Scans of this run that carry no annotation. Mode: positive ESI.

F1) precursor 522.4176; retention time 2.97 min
244.265;100%
522.416;30%
184.073;7%
256.305;6%
256.293;5%

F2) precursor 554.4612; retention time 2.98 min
554.462;100%
371.098;46%
355.068;31%
537.434;26%
281.053;12%
223.062;11%
267.000;11%
297.087;5%
256.302;5%
207.031;4%
133.085;4%
327.199;4%
519.120;4%
537.133;3%
429.084;3%
89.061;2%
299.282;2%

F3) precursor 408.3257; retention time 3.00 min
250.176;100%
221.174;79%
149.022;41%
391.285;38%
266.172;37%
362.302;26%
406.294;25%
178.119;10%
206.150;10%
81.020;9%
279.155;9%
391.345;9%
195.129;8%
220.164;7%
164.104;6%
167.034;6%
94.027;6%
136.072;5%
150.087;5%
222.181;4%

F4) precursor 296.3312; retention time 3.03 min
149.023;100%
296.332;46%
279.158;21%
205.085;17%

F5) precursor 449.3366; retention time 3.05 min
449.342;100%
59.063;32%
431.385;4%
431.356;4%
386.360;3%
238.948;3%
404.943;2%
388.965;2%

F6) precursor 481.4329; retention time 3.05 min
481.428;100%
59.064;42%
340.294;41%
421.318;28%
167.991;27%
168.994;18%
140.144;8%
464.384;7%
88.113;3%

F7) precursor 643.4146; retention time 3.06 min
643.410;100%
634.918;66%
257.304;24%
634.885;18%
571.816;16%
256.302;14%
291.237;13%
365.135;6%
247.206;3%

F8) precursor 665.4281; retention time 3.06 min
656.916;100%
665.429;93%
247.203;8%
593.847;7%
657.453;5%

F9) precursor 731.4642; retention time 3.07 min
731.466;100%
722.959;78%
714.425;15%
191.144;5%

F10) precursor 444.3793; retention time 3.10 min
444.379;100%
310.214;25%
59.063;22%
309.208;10%
384.248;7%
427.376;3%
426.363;2%
327.283;2%
185.118;1%
427.314;1%
427.335;1%
102.126;1%
427.355;1%

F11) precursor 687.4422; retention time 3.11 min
687.441;100%
678.927;74%
392.288;23%
391.285;19%
279.160;14%
149.023;7%
615.852;5%
280.155;5%
679.446;5%
167.033;4%
581.221;4%
409.418;4%
205.086;3%

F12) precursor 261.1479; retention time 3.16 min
98.974;100%
159.994;89%
261.151;46%
141.005;46%
158.998;32%
148.107;31%
159.019;24%
140.003;23%
99.976;19%
159.034;16%
107.067;13%
99.982;6%
54.990;5%

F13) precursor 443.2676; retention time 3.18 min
443.267;100%
309.209;84%
323.226;43%
383.251;25%
327.225;5%

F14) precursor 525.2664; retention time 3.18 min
465.247;100%
525.264;67%
405.234;45%
391.221;18%
391.180;5%
256.301;4%

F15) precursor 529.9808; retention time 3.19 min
529.979;100%
473.909;26%
140.143;10%
58.068;2%

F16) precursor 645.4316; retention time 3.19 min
301.142;100%
645.423;18%
367.284;15%

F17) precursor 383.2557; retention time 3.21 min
383.254;100%
323.223;64%
301.141;24%
309.208;6%
365.331;3%

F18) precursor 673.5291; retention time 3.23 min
673.532;100%
329.243;97%
367.281;17%
389.264;6%

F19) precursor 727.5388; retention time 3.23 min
667.517;100%
727.537;21%
443.270;14%
309.209;8%
383.251;5%

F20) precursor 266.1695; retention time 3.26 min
266.172;100%
149.022;14%
224.143;13%
150.029;12%
249.035;7%
224.094;6%
181.017;5%
213.122;4%
231.122;3%
206.088;3%
165.005;3%
123.081;3%
150.019;2%
182.092;2%
141.136;1%
140.085;1%
121.036;1%
249.168;1%
117.069;1%

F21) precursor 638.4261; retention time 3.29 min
638.419;100%
270.313;95%
301.146;35%
360.318;32%
578.196;23%
59.062;22%
443.347;20%
553.249;17%
542.206;17%
270.333;16%
360.196;14%
629.974;12%
360.293;9%
88.113;8%
578.248;6%
343.146;4%

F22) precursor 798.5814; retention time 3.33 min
391.284;100%
798.579;49%
408.306;21%
149.024;15%
250.175;7%
221.174;6%
413.259;6%
167.033;5%
279.167;4%

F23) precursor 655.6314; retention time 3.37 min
270.315;100%
655.634;77%
638.332;40%
582.273;4%

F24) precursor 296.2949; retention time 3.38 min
149.023;100%
296.296;32%
279.159;22%
205.087;18%

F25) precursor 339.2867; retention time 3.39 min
339.288;100%
321.289;13%
310.311;7%
159.000;7%
256.975;6%
59.063;6%
322.298;5%
256.958;4%
98.977;4%
219.081;4%
96.947;3%
321.328;2%
196.169;1%
195.042;1%
114.960;1%

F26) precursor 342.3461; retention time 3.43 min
301.139;100%
284.294;24%
59.063;16%
324.328;7%

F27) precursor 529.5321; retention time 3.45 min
256.263;100%
529.528;67%

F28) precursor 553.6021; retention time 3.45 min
270.313;100%
553.602;18%

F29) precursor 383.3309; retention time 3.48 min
383.331;100%
301.145;23%
355.377;5%
325.340;4%
81.073;2%
365.332;2%
323.239;1%
86.077;1%
157.101;1%
159.114;1%
229.152;1%
282.325;1%
270.320;1%

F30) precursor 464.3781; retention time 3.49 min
464.384;100%
423.325;12%
74.098;11%
341.027;6%
429.089;6%
447.098;3%
125.003;3%
88.115;2%
184.074;2%
292.300;2%
306.277;1%
86.098;1%
235.055;1%
180.976;1%

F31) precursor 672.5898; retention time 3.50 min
282.317;100%
637.455;12%
393.298;7%
467.376;6%
394.299;5%

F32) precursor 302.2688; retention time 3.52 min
285.298;100%
226.251;37%
302.269;26%
58.068;8%
285.170;4%
267.199;4%

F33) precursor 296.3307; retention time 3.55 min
296.331;100%
149.024;94%
279.159;17%
205.086;16%

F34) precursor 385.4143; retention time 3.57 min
88.113;100%
385.414;49%
298.310;21%

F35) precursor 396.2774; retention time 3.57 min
396.277;100%
379.332;15%
354.372;6%
99.096;5%
98.978;5%
275.941;3%
58.066;3%
59.066;3%
338.228;1%
337.325;1%

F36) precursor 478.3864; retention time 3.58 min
88.113;100%
478.389;93%
320.297;4%

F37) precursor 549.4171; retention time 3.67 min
549.415;100%
540.904;27%
271.319;17%
270.317;15%
489.255;15%
317.107;8%
270.277;7%
271.282;6%
133.088;4%
490.249;4%
406.252;3%
279.164;3%
204.982;3%
539.195;3%
414.766;3%
89.060;2%
341.338;2%
513.299;2%
377.118;2%
507.268;2%
532.391;2%
265.166;2%
221.142;2%
177.108;2%
271.111;1%
547.331;1%
309.191;1%
429.381;1%
280.102;1%

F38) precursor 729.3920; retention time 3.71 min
729.395;100%
339.391;6%
59.062;4%
339.366;2%
338.340;2%
273.162;1%

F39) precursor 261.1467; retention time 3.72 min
98.977;100%
135.081;71%
159.032;63%
107.053;45%
99.982;42%
160.002;32%
160.034;19%
158.997;18%
220.064;17%
141.003;14%
140.005;14%
219.097;13%
219.113;13%
191.148;12%
158.937;11%
149.087;11%
201.066;8%
149.136;7%
191.137;4%

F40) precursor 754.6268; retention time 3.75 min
298.346;100%
298.311;84%
457.288;51%
401.222;29%
458.302;5%
459.287;4%

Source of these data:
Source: Mus musculus
Treatment: high-fat diet
Material: dorsal root ganglia
Time: 16 weeks of age
Strain: C57BL/6
Study: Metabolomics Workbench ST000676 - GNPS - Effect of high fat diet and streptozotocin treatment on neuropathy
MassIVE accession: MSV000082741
